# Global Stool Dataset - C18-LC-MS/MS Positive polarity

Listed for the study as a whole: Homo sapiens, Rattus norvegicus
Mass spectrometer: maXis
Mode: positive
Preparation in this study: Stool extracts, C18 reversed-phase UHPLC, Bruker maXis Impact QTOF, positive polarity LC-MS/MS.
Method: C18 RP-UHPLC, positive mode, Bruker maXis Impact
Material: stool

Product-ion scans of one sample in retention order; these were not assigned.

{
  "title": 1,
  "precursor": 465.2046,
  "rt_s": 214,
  "moz": [120.0810, 129.1019, 136.0786, 150.0597, 157.1393, 206.1193, 207.1157, 250.1123, 265.1112, 349.1887, 407.1940, 408.1960, 448.1639, 465.2027],
  "int": [78, 57, 104, 58, 55, 56, 52, 85, 65, 104, 352, 66, 58, 1000]
}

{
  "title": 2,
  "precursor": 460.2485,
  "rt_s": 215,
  "moz": [103.0413, 116.0729, 126.0566, 171.0775, 189.0897, 201.1235, 217.0867, 218.0894, 229.1215, 230.0828, 243.1388, 250.1149, 404.1753, 458.1931],
  "int": [1000, 412, 582, 420, 680, 596, 592, 374, 528, 407, 441, 499, 374, 690]
}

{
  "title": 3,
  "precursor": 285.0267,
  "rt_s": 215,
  "moz": [92.0527, 108.0469, 109.0497, 130.0204, 132.0172, 156.0145, 157.0165, 158.0107, 195.0976],
  "int": [186, 1000, 68, 142, 37, 829, 83, 52, 32]
}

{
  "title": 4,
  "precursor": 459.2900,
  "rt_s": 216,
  "moz": [133.0887, 136.0767, 177.1150, 178.0926, 178.1180, 189.0919, 199.1858, 201.1249, 217.0879, 226.1142, 227.1782, 229.1233, 457.2164, 457.2488],
  "int": [1000, 128, 450, 99, 107, 183, 129, 100, 78, 78, 72, 107, 85, 90]
}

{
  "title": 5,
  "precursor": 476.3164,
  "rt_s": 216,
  "moz": [120.0844, 133.0886, 134.0913, 175.1001, 177.1155, 178.1194, 221.1417, 230.1153, 239.1522, 265.1687, 283.1807, 327.2075, 371.2330, 459.2917],
  "int": [41, 1000, 68, 45, 562, 66, 146, 57, 39, 69, 42, 44, 39, 193]
}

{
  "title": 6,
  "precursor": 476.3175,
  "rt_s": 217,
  "moz": [89.0626, 131.0722, 133.0889, 134.0922, 175.1005, 177.1156, 178.1193, 221.1423, 249.1199, 265.1694, 415.2628, 459.2887, 460.2907],
  "int": [37, 44, 1000, 81, 42, 557, 59, 111, 33, 44, 33, 143, 44]
}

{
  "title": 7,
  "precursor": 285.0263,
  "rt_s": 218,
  "moz": [92.0523, 108.0471, 109.0509, 130.0201, 132.0170, 156.0147, 157.0164, 158.0106],
  "int": [163, 933, 63, 125, 66, 1000, 74, 42]
}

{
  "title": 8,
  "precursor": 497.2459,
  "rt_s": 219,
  "moz": [114.1045, 120.0837, 130.0894, 136.0790, 155.0775, 187.1470, 229.1529, 339.1606, 437.2435, 438.2456, 481.2072, 494.2095, 495.2505, 497.2452],
  "int": [88, 208, 86, 153, 94, 99, 86, 89, 294, 102, 85, 87, 1000, 653]
}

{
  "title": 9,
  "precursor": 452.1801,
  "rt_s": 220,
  "moz": [103.0576, 104.0561, 120.0855, 131.0530, 136.0779, 150.0580, 159.1174, 180.1071, 193.1042, 219.1093, 297.0952, 304.1227, 416.2281, 452.1830],
  "int": [448, 241, 520, 340, 616, 469, 238, 260, 286, 296, 263, 439, 234, 1000]
}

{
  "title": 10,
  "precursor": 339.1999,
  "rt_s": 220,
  "moz": [122.0632, 126.0938, 136.0783, 137.0622, 137.0838, 151.0779, 163.0889, 164.0757, 165.0592, 181.1005, 182.0866, 194.1232, 196.1006, 197.0864],
  "int": [40, 77, 204, 56, 75, 69, 67, 92, 64, 124, 71, 44, 1000, 289]
}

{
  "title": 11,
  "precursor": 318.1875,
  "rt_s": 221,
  "moz": [115.0569, 130.0685, 132.0834, 133.0866, 142.0692, 143.0741, 144.0845, 146.0625, 159.0950, 160.0982, 170.0645, 187.0895, 188.0748, 273.1652],
  "int": [53, 267, 458, 62, 165, 59, 423, 123, 1000, 127, 214, 54, 234, 71]
}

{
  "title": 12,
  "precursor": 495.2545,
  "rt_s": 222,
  "moz": [110.0741, 120.0844, 136.0795, 159.1202, 173.1347, 201.1267, 237.1318, 261.1641, 375.1861, 377.2117, 437.2473, 438.2489, 493.2354, 495.2545],
  "int": [18, 46, 25, 17, 29, 22, 22, 16, 16, 22, 248, 52, 55, 1000]
}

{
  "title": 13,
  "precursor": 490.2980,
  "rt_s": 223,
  "moz": [103.0424, 120.0840, 133.0876, 150.0612, 179.0926, 180.1081, 183.1073, 190.0916, 191.1022, 217.0855, 229.1581, 289.1275, 360.1643, 475.2500],
  "int": [622, 929, 540, 746, 561, 646, 609, 543, 558, 841, 828, 799, 569, 1000]
}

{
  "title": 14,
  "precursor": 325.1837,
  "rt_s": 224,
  "moz": [120.0836, 136.0792, 137.0819, 164.0742, 165.0771, 180.1040, 182.0852, 183.0901, 194.1241, 208.1375, 323.2065],
  "int": [37, 521, 54, 1000, 78, 33, 146, 45, 49, 40, 44]
}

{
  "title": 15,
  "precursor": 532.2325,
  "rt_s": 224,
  "moz": [173.1293, 187.1508, 225.0822, 231.0706, 275.0630, 294.1010, 297.1185, 304.0666, 319.0897, 320.0967, 473.1581, 474.1601, 532.2341, 532.2398],
  "int": [203, 186, 527, 264, 326, 192, 204, 282, 1000, 201, 972, 606, 229, 290]
}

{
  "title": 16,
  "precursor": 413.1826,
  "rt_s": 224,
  "moz": [118.0677, 133.0689, 144.0851, 146.0989, 164.0753, 172.0793, 190.0910, 191.0944, 217.1019, 235.1131, 245.0975, 247.1152, 291.1051, 292.1068],
  "int": [68, 182, 169, 72, 113, 96, 717, 134, 144, 131, 272, 68, 1000, 129]
}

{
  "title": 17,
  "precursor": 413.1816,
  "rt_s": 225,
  "moz": [115.0577, 133.0681, 144.0839, 172.0797, 176.0751, 190.0911, 191.0945, 217.1026, 218.0872, 235.1132, 245.0983, 247.1142, 291.1046, 292.1072],
  "int": [102, 135, 230, 147, 97, 899, 106, 184, 102, 132, 418, 104, 1000, 163]
}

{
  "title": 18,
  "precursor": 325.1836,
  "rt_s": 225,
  "moz": [120.0845, 126.0948, 136.0798, 137.0827, 144.0830, 164.0749, 165.0783, 167.0820, 182.0863, 208.1385, 223.1472, 239.0790, 250.1072, 323.2012],
  "int": [47, 66, 568, 73, 43, 1000, 82, 41, 225, 112, 46, 62, 45, 45]
}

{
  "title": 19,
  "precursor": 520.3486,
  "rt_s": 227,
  "moz": [89.0634, 131.0745, 133.0899, 134.0925, 175.1000, 177.1171, 178.1196, 221.1432, 265.1717, 309.1985, 503.3192, 504.3253],
  "int": [41, 41, 1000, 94, 49, 662, 58, 115, 46, 37, 219, 67]
}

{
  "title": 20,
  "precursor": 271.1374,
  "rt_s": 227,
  "moz": [91.0567, 100.9941, 139.0545, 145.0218, 161.0684, 163.0319, 165.0033, 189.0479, 207.0592, 227.1105, 233.0760, 249.1228, 251.0853, 271.1370],
  "int": [340, 324, 470, 1000, 542, 710, 441, 550, 610, 363, 668, 374, 550, 612]
}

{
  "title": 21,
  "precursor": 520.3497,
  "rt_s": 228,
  "moz": [131.0754, 133.0898, 134.0929, 175.1010, 177.1171, 178.1207, 221.1448, 265.1718, 327.2101, 371.2300, 459.2923, 503.3208, 504.3274],
  "int": [49, 1000, 69, 47, 636, 67, 131, 42, 34, 36, 40, 190, 43]
}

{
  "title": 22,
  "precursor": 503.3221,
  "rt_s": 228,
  "moz": [120.0845, 129.1077, 130.0923, 131.0768, 133.0897, 134.0945, 136.0805, 175.1040, 177.1172, 180.1072, 196.1154, 213.1366, 264.1326, 321.1391],
  "int": [94, 80, 81, 88, 1000, 131, 125, 83, 360, 100, 70, 72, 80, 76]
}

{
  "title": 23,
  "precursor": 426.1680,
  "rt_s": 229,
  "moz": [136.0787, 137.0636, 149.0650, 166.0901, 169.1360, 171.1538, 185.1696, 242.0886, 254.0861, 260.0974, 272.0978, 285.1090, 408.1530, 426.1684],
  "int": [177, 136, 178, 135, 146, 140, 149, 138, 216, 180, 156, 216, 258, 1000]
}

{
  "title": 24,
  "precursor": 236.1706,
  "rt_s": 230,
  "moz": [107.0772, 120.0845, 122.1004, 123.0509, 123.1014, 146.0982, 147.0453, 148.1174, 150.0653, 152.0675, 178.0935, 185.0885, 221.0968, 236.1688],
  "int": [329, 96, 1000, 82, 109, 90, 89, 91, 86, 77, 90, 85, 88, 637]
}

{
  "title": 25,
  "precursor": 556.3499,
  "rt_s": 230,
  "moz": [114.1064, 120.0841, 136.0811, 180.1084, 185.1704, 197.1325, 211.1459, 213.1641, 215.1435, 228.1158, 231.1050, 232.1087, 243.0706, 554.2551],
  "int": [120, 139, 120, 111, 225, 201, 108, 147, 1000, 102, 498, 127, 107, 114]
}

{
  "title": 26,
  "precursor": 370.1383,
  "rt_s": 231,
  "moz": [149.0614, 175.0419, 176.0736, 177.0591, 177.0816, 188.0756, 189.0802, 207.1186, 214.1137, 237.0423, 271.1494, 310.1197, 352.1256, 368.1591],
  "int": [183, 189, 490, 299, 173, 1000, 167, 197, 555, 268, 201, 174, 398, 427]
}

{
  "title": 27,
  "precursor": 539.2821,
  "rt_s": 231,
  "moz": [110.0741, 120.0829, 136.0769, 137.0628, 263.1470, 279.1394, 297.1630, 365.1214, 481.2755, 482.2794, 536.2650, 537.2289, 537.2724, 539.2835],
  "int": [14, 14, 18, 16, 14, 20, 17, 17, 150, 40, 15, 15, 22, 1000]
}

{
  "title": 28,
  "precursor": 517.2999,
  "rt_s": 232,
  "moz": [103.0425, 116.0738, 120.0788, 129.1050, 133.0897, 177.1168, 180.1059, 182.0829, 205.0987, 221.1413, 229.1620, 390.1720, 415.2373, 515.2576],
  "int": [692, 329, 296, 261, 1000, 922, 437, 312, 259, 277, 316, 293, 249, 284]
}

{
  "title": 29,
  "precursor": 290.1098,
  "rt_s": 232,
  "moz": [109.0311, 113.0313, 118.0688, 120.0842, 130.0689, 137.0257, 144.0844, 145.0650, 155.0383, 170.0990, 198.0629, 229.1016, 230.1076, 243.1199],
  "int": [150, 137, 1000, 124, 323, 163, 156, 114, 407, 187, 125, 195, 139, 116]
}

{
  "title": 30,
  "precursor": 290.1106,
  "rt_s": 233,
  "moz": [109.0325, 113.0293, 118.0687, 120.0833, 125.0273, 130.0688, 132.0869, 140.0757, 144.0859, 155.0376, 170.0995, 175.0443, 178.0924, 229.1014],
  "int": [307, 431, 1000, 169, 183, 565, 188, 185, 385, 409, 251, 208, 194, 510]
}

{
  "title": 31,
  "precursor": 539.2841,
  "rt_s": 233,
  "moz": [120.0832, 129.1067, 152.0753, 159.0909, 163.0431, 180.1081, 194.1260, 215.1452, 217.1203, 229.1639, 481.2745, 482.2740, 537.2762, 539.2839],
  "int": [111, 88, 92, 85, 81, 83, 82, 166, 195, 144, 159, 103, 199, 1000]
}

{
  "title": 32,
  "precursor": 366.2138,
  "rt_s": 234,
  "moz": [120.0854, 129.1022, 132.1071, 136.0798, 144.0844, 152.0757, 162.0944, 176.0749, 195.0914, 207.1186, 208.1192, 278.1284, 279.1789, 364.2191],
  "int": [826, 88, 105, 113, 216, 124, 307, 127, 140, 1000, 136, 98, 96, 98]
}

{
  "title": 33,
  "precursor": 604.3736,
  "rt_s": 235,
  "moz": [99.0472, 116.0733, 120.0838, 133.0888, 147.0820, 155.0751, 173.0862, 177.1175, 180.1031, 233.1720, 244.1376, 245.1234, 261.1697, 602.2621],
  "int": [180, 123, 306, 277, 220, 672, 202, 133, 227, 521, 1000, 158, 169, 125]
}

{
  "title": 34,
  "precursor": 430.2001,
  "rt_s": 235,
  "moz": [101.0643, 120.0850, 121.0688, 136.0821, 166.0914, 173.1340, 192.0716, 193.0735, 210.0818, 266.1480, 292.1261, 310.1374, 385.2249, 430.1996],
  "int": [178, 253, 608, 189, 521, 411, 458, 141, 219, 443, 640, 724, 322, 1000]
}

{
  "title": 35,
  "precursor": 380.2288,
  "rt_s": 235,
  "moz": [101.0773, 110.0778, 120.0851, 136.0804, 143.1280, 166.0916, 169.1063, 180.1075, 187.1496, 190.0963, 192.1078, 221.1338, 277.1193, 378.2477],
  "int": [170, 142, 503, 175, 142, 154, 152, 184, 1000, 153, 205, 201, 192, 187]
}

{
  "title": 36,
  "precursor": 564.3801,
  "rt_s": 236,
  "moz": [131.0754, 133.0909, 134.0934, 175.1016, 177.1182, 178.1205, 219.1307, 221.1457, 265.1745, 309.1990, 353.2275, 503.3214, 547.3509, 548.3547],
  "int": [51, 1000, 85, 70, 641, 55, 31, 128, 54, 40, 37, 36, 161, 68]
}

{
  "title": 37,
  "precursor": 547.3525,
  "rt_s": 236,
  "moz": [103.0417, 131.0737, 133.0904, 134.0945, 175.1014, 177.1176, 178.1208, 221.1475],
  "int": [43, 35, 1000, 100, 63, 388, 44, 80]
}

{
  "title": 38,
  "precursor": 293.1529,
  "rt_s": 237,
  "moz": [100.9955, 139.0582, 145.0210, 161.0691, 163.0319, 183.0877, 189.0486, 207.0607, 233.0787, 249.1242, 251.0901, 271.1394, 277.1043, 293.1527],
  "int": [337, 304, 670, 752, 578, 314, 638, 657, 1000, 354, 445, 435, 575, 891]
}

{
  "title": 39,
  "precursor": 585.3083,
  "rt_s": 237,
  "moz": [95.0543, 120.0858, 128.0722, 141.0595, 155.0783, 173.0932, 187.1100, 199.1885, 201.1312, 213.1302, 229.1596, 301.1675, 316.1488, 585.3074],
  "int": [49, 57, 43, 46, 53, 45, 60, 53, 51, 73, 45, 49, 46, 1000]
}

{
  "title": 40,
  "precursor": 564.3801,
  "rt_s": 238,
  "moz": [120.0849, 133.0907, 134.0937, 136.0800, 175.1016, 177.1177, 178.1227, 221.1453, 353.2286, 503.3230, 547.3497, 548.3586, 561.2667, 562.2736],
  "int": [76, 1000, 101, 71, 76, 675, 96, 99, 53, 50, 178, 52, 63, 52]
}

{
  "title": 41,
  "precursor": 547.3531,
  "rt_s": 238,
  "moz": [120.0832, 128.0767, 131.0738, 133.0909, 136.0804, 175.1001, 177.1184, 180.1076, 192.1093, 201.1324, 213.1045, 221.1435, 259.1182, 322.1623],
  "int": [91, 84, 90, 1000, 159, 89, 372, 99, 92, 100, 91, 132, 94, 86]
}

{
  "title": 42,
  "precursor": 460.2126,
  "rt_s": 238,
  "moz": [101.0647, 137.0639, 180.1079, 192.0702, 206.0879, 207.0919, 224.1010, 280.1642, 292.1279, 306.1438, 307.1458, 324.1548, 360.1546, 460.2137],
  "int": [63, 194, 263, 81, 264, 64, 120, 186, 120, 504, 104, 226, 63, 1000]
}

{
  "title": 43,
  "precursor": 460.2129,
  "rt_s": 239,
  "moz": [137.0636, 152.0752, 180.1072, 200.1445, 206.0879, 224.1003, 229.1253, 263.1485, 280.1622, 292.1305, 306.1446, 307.1475, 324.1559, 460.2124],
  "int": [352, 112, 256, 123, 189, 134, 131, 129, 159, 241, 502, 150, 180, 1000]
}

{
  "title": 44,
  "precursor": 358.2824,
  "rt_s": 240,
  "moz": [120.0844, 137.0639, 158.0658, 170.0665, 177.0581, 180.1125, 199.1865, 200.1866, 226.1037, 227.1852, 245.1880, 254.1010, 311.1251, 312.1297],
  "int": [292, 232, 218, 126, 138, 171, 634, 135, 170, 129, 180, 516, 1000, 187]
}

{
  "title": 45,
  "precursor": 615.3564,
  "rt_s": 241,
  "moz": [157.1031, 167.0873, 173.1339, 185.0976, 201.1304, 203.1466, 229.1263, 280.1754, 290.1796, 298.1861, 369.2242, 387.2378, 388.2412, 395.2089],
  "int": [523, 684, 209, 817, 797, 208, 224, 432, 302, 357, 157, 1000, 182, 265]
}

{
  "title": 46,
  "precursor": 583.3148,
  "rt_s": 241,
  "moz": [114.1057, 180.1071, 191.0719, 197.1365, 244.1371, 245.1232, 304.1187, 402.1729, 525.3087, 526.3074, 563.2117, 581.2319, 581.2822, 583.3154],
  "int": [23, 25, 28, 30, 32, 32, 26, 22, 125, 38, 23, 25, 33, 1000]
}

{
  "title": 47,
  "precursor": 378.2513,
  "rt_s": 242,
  "moz": [120.0849, 121.0888, 166.0911, 178.0905, 180.1067, 185.1710, 186.1731, 206.1293, 213.1667, 219.1562, 221.1342, 229.1615, 265.1619, 279.1762],
  "int": [1000, 98, 299, 80, 88, 863, 137, 81, 182, 108, 89, 78, 203, 75]
}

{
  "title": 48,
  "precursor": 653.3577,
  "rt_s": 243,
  "moz": [130.0921, 156.0815, 180.1075, 185.1681, 187.1131, 215.1173, 217.0546, 230.1243, 266.1472, 287.1495, 326.2193, 496.2179, 651.3060, 653.3599],
  "int": [11, 10, 12, 13, 16, 11, 10, 20, 12, 15, 11, 11, 13, 1000]
}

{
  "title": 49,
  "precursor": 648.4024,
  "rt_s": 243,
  "moz": [99.0491, 111.0472, 120.0857, 133.0911, 155.0767, 156.0819, 173.0878, 177.1177, 199.1026, 261.1387, 287.1608, 349.2018, 631.3807, 632.3723],
  "int": [402, 327, 208, 1000, 795, 232, 386, 497, 320, 248, 406, 205, 643, 313]
}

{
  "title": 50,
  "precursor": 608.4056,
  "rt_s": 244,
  "moz": [131.0744, 133.0903, 134.0937, 175.1019, 177.1172, 178.1205, 221.1439, 245.1220, 265.1718, 309.1973, 353.2293, 591.3765, 592.3813, 608.4039],
  "int": [75, 1000, 75, 83, 643, 58, 125, 37, 51, 42, 40, 185, 85, 76]
}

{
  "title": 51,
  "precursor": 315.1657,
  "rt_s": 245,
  "moz": [145.0210, 161.0690, 174.0784, 189.0488, 196.0921, 205.0997, 207.0621, 233.0755, 234.0788, 251.0872, 255.0715, 277.1020, 293.1544, 315.1644],
  "int": [409, 435, 425, 787, 327, 417, 606, 922, 327, 549, 329, 729, 451, 1000]
}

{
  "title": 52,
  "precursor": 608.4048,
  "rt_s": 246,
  "moz": [131.0736, 133.0898, 134.0932, 175.1002, 177.1176, 178.1205, 219.1274, 221.1440, 245.1182, 265.1746, 309.1966, 591.3745, 592.3816, 608.4077],
  "int": [68, 1000, 79, 95, 601, 93, 53, 129, 157, 60, 77, 190, 55, 54]
}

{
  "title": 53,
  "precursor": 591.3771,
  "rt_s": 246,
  "moz": [103.0427, 114.1051, 120.0862, 133.0892, 134.0937, 137.0642, 164.0765, 177.1180, 178.1202, 213.1298, 221.1431, 225.1304, 371.2434, 588.2852],
  "int": [110, 93, 96, 1000, 127, 99, 98, 480, 75, 80, 74, 79, 93, 85]
}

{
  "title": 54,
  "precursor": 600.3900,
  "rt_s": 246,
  "moz": [143.1230, 171.1176, 172.1197, 180.1078, 228.1414, 229.1604, 239.1818, 242.1576, 243.1561, 299.1824, 313.2284, 341.2307, 370.2551, 398.2513],
  "int": [688, 1000, 183, 130, 397, 125, 164, 765, 128, 255, 162, 182, 138, 126]
}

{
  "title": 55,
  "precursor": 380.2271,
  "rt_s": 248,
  "moz": [103.0566, 120.0841, 121.0873, 132.1050, 137.0623, 176.1121, 180.1060, 187.1476, 219.1551, 220.1588, 221.1332, 233.1606, 279.1802, 363.1429],
  "int": [52, 1000, 74, 52, 40, 159, 59, 33, 171, 36, 72, 53, 77, 34]
}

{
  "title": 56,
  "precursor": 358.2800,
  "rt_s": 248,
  "moz": [120.0844, 152.0768, 164.0726, 165.0830, 170.0632, 178.0915, 179.0976, 180.1065, 196.1017, 199.1854, 200.1895, 227.1820, 228.1833, 245.1938],
  "int": [370, 194, 212, 259, 206, 354, 847, 361, 218, 1000, 240, 291, 195, 789]
}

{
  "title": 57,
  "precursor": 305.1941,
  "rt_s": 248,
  "moz": [120.0834, 121.0907, 136.0793, 138.0953, 157.0687, 162.0937, 164.0759, 180.1063, 181.1116, 186.1072, 188.0765, 216.0688, 233.0764, 234.0782],
  "int": [167, 101, 76, 233, 59, 100, 146, 1000, 74, 67, 55, 62, 206, 65]
}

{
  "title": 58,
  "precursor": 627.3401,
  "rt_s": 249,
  "moz": [120.0867, 129.1034, 143.1218, 166.0870, 171.1165, 215.1452, 229.1605, 245.1181, 270.1879, 271.1930, 569.3311, 625.2244, 625.3068, 627.3354],
  "int": [31, 41, 34, 29, 69, 38, 30, 85, 62, 33, 127, 33, 31, 1000]
}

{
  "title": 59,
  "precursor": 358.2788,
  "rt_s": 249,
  "moz": [120.0837, 121.0927, 123.0480, 148.0805, 161.0676, 164.0757, 178.0880, 179.0981, 180.1058, 188.0739, 192.1057, 197.1054, 199.1835, 245.1921],
  "int": [297, 336, 304, 314, 321, 322, 421, 1000, 385, 270, 282, 279, 466, 448]
}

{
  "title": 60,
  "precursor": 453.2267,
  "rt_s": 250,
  "moz": [130.0688, 144.0851, 150.0592, 151.0622, 152.0751, 159.0957, 185.0754, 249.1098, 263.1253, 281.1355, 282.1383, 287.1467, 304.1761, 336.1443],
  "int": [209, 122, 1000, 102, 246, 164, 69, 73, 189, 427, 87, 302, 122, 62]
}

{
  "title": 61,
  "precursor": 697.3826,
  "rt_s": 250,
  "moz": [150.0566, 164.0768, 177.1204, 180.1057, 221.1483, 278.1246, 446.2207, 453.2284, 694.3015, 694.3378, 695.2990, 695.3351, 695.3480, 697.3837],
  "int": [10, 15, 10, 11, 10, 10, 11, 12, 11, 12, 16, 11, 12, 1000]
}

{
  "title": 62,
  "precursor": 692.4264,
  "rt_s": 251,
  "moz": [131.0751, 133.0887, 136.0809, 137.0650, 150.0627, 155.0739, 177.1175, 180.1052, 199.1016, 229.1220, 261.1423, 287.1529, 675.3933, 676.4011],
  "int": [208, 1000, 225, 167, 164, 671, 601, 226, 173, 193, 267, 242, 433, 260]
}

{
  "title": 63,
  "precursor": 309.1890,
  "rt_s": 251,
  "moz": [96.0474, 120.0845, 126.0955, 136.0792, 138.0947, 151.0954, 164.0754, 165.0801, 166.0902, 181.1082, 234.0867, 239.1178, 245.0878, 309.1862],
  "int": [136, 148, 109, 730, 417, 110, 1000, 146, 214, 107, 110, 114, 139, 290]
}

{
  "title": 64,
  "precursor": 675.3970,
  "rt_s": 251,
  "moz": [120.0849, 129.1104, 133.0876, 136.0791, 155.0735, 164.0762, 177.1148, 180.0673, 199.1094, 213.1674, 245.1195, 250.1288, 288.1549, 673.3585],
  "int": [117, 104, 207, 70, 103, 81, 97, 74, 82, 81, 68, 77, 76, 1000]
}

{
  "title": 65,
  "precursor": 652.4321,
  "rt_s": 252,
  "moz": [131.0738, 133.0900, 134.0929, 175.1006, 177.1174, 178.1199, 182.0851, 221.1447, 265.1727, 309.2021, 591.3718, 635.4040, 636.4045, 652.4309],
  "int": [89, 1000, 79, 129, 542, 70, 66, 134, 78, 57, 46, 208, 65, 94]
}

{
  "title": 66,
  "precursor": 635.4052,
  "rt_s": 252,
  "moz": [120.0849, 126.0932, 133.0898, 134.0924, 136.0819, 155.0749, 164.0745, 177.1163, 182.0850, 219.1280, 221.1468, 301.1524, 309.1870, 315.1398],
  "int": [77, 87, 1000, 127, 83, 81, 123, 527, 161, 115, 111, 75, 113, 135]
}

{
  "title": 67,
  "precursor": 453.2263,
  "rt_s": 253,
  "moz": [122.0640, 130.0689, 136.0786, 150.0592, 152.0732, 159.0965, 180.1060, 185.0755, 229.1582, 263.1254, 281.1373, 282.1387, 287.1469, 304.1723],
  "int": [113, 261, 107, 1000, 236, 186, 186, 118, 105, 156, 441, 119, 190, 132]
}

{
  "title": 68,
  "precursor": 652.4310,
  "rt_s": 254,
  "moz": [120.0831, 131.0701, 133.0898, 136.0796, 164.0751, 175.0999, 177.1170, 182.0866, 184.1035, 221.1444, 309.1928, 332.1201, 503.3533, 635.3993],
  "int": [105, 76, 1000, 102, 185, 163, 580, 161, 89, 126, 108, 76, 80, 151]
}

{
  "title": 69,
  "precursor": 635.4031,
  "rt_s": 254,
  "moz": [126.0950, 133.0887, 137.0590, 164.0769, 166.0901, 177.1161, 182.0884, 221.1435, 283.1487, 309.1927, 311.1500, 315.1404, 316.1393, 452.2345],
  "int": [321, 1000, 335, 449, 277, 380, 446, 275, 286, 325, 277, 325, 289, 350]
}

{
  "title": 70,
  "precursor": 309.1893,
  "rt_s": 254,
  "moz": [96.0478, 123.0502, 126.0954, 138.0931, 148.0770, 164.0732, 165.0807, 166.0918, 168.1063, 180.1076, 204.1048, 209.1126, 211.0928, 263.1808],
  "int": [482, 389, 706, 429, 376, 393, 429, 1000, 452, 317, 326, 761, 391, 400]
}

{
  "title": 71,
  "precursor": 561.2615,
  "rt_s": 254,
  "moz": [120.0845, 129.1054, 164.0764, 180.1060, 182.0838, 187.1478, 229.1236, 250.1161, 252.1314, 276.1319, 300.1670, 401.1811, 559.2848, 561.2675],
  "int": [562, 648, 374, 1000, 381, 368, 363, 583, 386, 786, 397, 355, 391, 901]
}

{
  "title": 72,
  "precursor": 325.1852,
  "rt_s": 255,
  "moz": [122.0631, 126.0959, 136.0794, 137.0818, 164.0753, 165.0785, 182.0855],
  "int": [33, 48, 688, 93, 1000, 102, 183]
}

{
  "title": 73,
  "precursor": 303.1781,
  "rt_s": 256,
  "moz": [120.0830, 121.0915, 122.0834, 124.0796, 134.1000, 138.0953, 161.0647, 166.0916, 180.1079, 211.0813, 228.0979, 233.0674, 243.1210, 244.1228],
  "int": [197, 234, 128, 262, 122, 306, 124, 127, 1000, 122, 121, 141, 337, 381]
}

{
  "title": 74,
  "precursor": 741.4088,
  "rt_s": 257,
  "moz": [136.0822, 159.0912, 166.0936, 180.1071, 181.0564, 182.0880, 205.1042, 215.1455, 247.1405, 321.1922, 399.1572, 721.4235, 738.3040, 741.4109],
  "int": [12, 10, 10, 13, 12, 16, 11, 13, 10, 12, 10, 12, 11, 1000]
}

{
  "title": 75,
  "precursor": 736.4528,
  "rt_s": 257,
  "moz": [111.0482, 125.0638, 131.0732, 133.0899, 155.0746, 173.0862, 177.1166, 199.1028, 201.1259, 243.1271, 286.1498, 287.1554, 719.4354, 734.2742],
  "int": [283, 211, 270, 1000, 440, 203, 440, 257, 185, 191, 218, 302, 412, 249]
}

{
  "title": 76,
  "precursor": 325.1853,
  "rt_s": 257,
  "moz": [120.0840, 122.0991, 123.0444, 136.0781, 137.0807, 164.0742, 164.1084, 165.0786, 182.0871, 182.1215, 212.0752, 234.0981, 279.0853, 280.0849],
  "int": [129, 116, 110, 805, 112, 1000, 249, 131, 351, 346, 113, 135, 270, 109]
}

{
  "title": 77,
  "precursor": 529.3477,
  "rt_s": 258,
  "moz": [120.0830, 136.0807, 137.0630, 143.1205, 171.1169, 180.1062, 183.1530, 189.1251, 201.1302, 227.1770, 229.1620, 242.1566, 324.1489, 333.1315],
  "int": [206, 196, 265, 865, 1000, 394, 209, 182, 263, 207, 265, 759, 183, 198]
}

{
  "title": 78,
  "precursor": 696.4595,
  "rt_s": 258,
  "moz": [117.0961, 131.0748, 133.0898, 134.0927, 175.1007, 177.1169, 178.1206, 221.1452, 265.1708, 309.1990, 353.2271, 679.4323, 680.4379, 696.4545],
  "int": [53, 61, 1000, 82, 104, 629, 49, 158, 109, 80, 65, 217, 106, 102]
}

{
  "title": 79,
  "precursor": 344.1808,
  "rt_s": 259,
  "moz": [154.0900, 176.1104, 204.1084, 222.1189, 236.0891, 238.1114, 240.1305, 252.1323, 254.1458, 255.1481, 270.1411, 271.1445, 284.1586, 285.1624],
  "int": [65, 149, 150, 395, 59, 59, 275, 82, 523, 58, 562, 61, 1000, 153]
}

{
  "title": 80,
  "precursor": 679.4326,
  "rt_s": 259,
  "moz": [133.0895, 134.0934, 139.0415, 177.1167, 180.1088, 221.1456, 343.1744, 343.2271, 344.1792, 345.1809, 510.2353, 511.2448, 512.2518, 677.3591],
  "int": [308, 34, 36, 136, 41, 46, 1000, 55, 302, 35, 101, 103, 50, 36]
}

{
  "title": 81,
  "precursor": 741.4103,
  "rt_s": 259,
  "moz": [133.0910, 155.0742, 177.0729, 180.1047, 181.0572, 190.0896, 351.1799, 352.1876, 397.1869, 398.1920, 399.1899, 434.1922, 461.1665, 741.4083],
  "int": [81, 114, 80, 76, 96, 94, 354, 157, 739, 362, 105, 96, 75, 1000]
}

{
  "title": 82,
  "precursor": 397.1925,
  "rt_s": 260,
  "moz": [117.0745, 118.0704, 130.0701, 131.0776, 144.0863, 146.1016, 162.0969, 164.0767, 190.0944, 191.0962, 351.1858, 352.1863, 353.1892, 397.1898],
  "int": [85, 285, 61, 73, 99, 81, 52, 232, 1000, 145, 857, 301, 42, 110]
}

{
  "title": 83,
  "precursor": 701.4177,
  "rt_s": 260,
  "moz": [114.1085, 155.0729, 156.0873, 180.1048, 190.0938, 196.1007, 215.1474, 229.1578, 351.1820, 352.1906, 397.1886, 398.1937, 699.3065, 701.4176],
  "int": [11, 12, 12, 25, 15, 13, 11, 19, 70, 20, 114, 28, 12, 1000]
}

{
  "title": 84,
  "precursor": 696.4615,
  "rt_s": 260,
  "moz": [133.0909, 137.0615, 177.1180, 343.1847, 347.1953, 348.2007, 351.1823, 352.1825, 360.1389, 397.1915, 398.1860, 677.2448, 679.4467, 680.4418],
  "int": [1000, 139, 647, 124, 226, 116, 440, 222, 108, 600, 170, 115, 248, 134]
}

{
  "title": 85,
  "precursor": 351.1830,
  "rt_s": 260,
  "moz": [118.0726, 120.0815, 131.0788, 134.1038, 136.0816, 137.0592, 164.0745, 175.1286, 180.1085, 190.0934, 196.1032, 197.1040, 334.2240, 351.1788],
  "int": [53, 52, 48, 53, 143, 52, 61, 98, 101, 94, 1000, 107, 50, 80]
}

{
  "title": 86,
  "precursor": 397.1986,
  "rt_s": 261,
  "moz": [117.0746, 118.0711, 130.0701, 131.0778, 144.0863, 146.1018, 162.0970, 164.0771, 190.0958, 191.0966, 235.1155, 351.1878, 352.1879, 353.1887],
  "int": [149, 373, 115, 131, 165, 150, 89, 451, 1000, 230, 57, 963, 596, 73]
}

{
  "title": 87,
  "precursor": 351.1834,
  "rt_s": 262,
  "moz": [110.0781, 118.0709, 136.0795, 144.0872, 180.1086, 184.0797, 190.0919, 196.1035, 197.1039, 203.1257, 227.0672, 278.0990, 334.2270, 351.1825],
  "int": [84, 182, 212, 138, 141, 105, 278, 1000, 103, 95, 84, 89, 94, 189]
}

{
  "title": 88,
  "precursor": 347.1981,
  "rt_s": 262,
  "moz": [123.0495, 137.0641, 147.0493, 161.0687, 180.1077, 181.1084, 185.0994, 211.0832, 220.1346, 253.0926, 255.1414, 277.0983, 295.1102, 347.2024],
  "int": [297, 302, 1000, 319, 688, 231, 259, 197, 190, 275, 260, 298, 446, 382]
}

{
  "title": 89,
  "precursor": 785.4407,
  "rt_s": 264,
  "moz": [133.0897, 134.0910, 177.1128, 180.1072, 191.0940, 215.1501, 272.1667, 351.1823, 352.1892, 397.1910, 398.1840, 443.2719, 588.2565, 785.4417],
  "int": [32, 20, 24, 21, 22, 22, 23, 31, 29, 71, 36, 28, 22, 1000]
}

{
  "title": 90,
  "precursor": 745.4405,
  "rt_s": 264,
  "moz": [120.0828, 133.0892, 135.0925, 177.1168, 180.1066, 181.1084, 305.1934, 351.1814, 397.1898, 742.3994, 742.4680, 743.3306, 743.4207, 745.4426],
  "int": [7, 14, 7, 11, 60, 10, 18, 11, 14, 14, 7, 9, 13, 1000]
}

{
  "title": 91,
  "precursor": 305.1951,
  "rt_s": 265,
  "moz": [120.0845, 121.0914, 126.0955, 134.1004, 136.1170, 138.0945, 180.1073, 181.1082, 243.1203, 244.1268, 303.1402],
  "int": [80, 132, 34, 36, 48, 137, 1000, 108, 48, 49, 34]
}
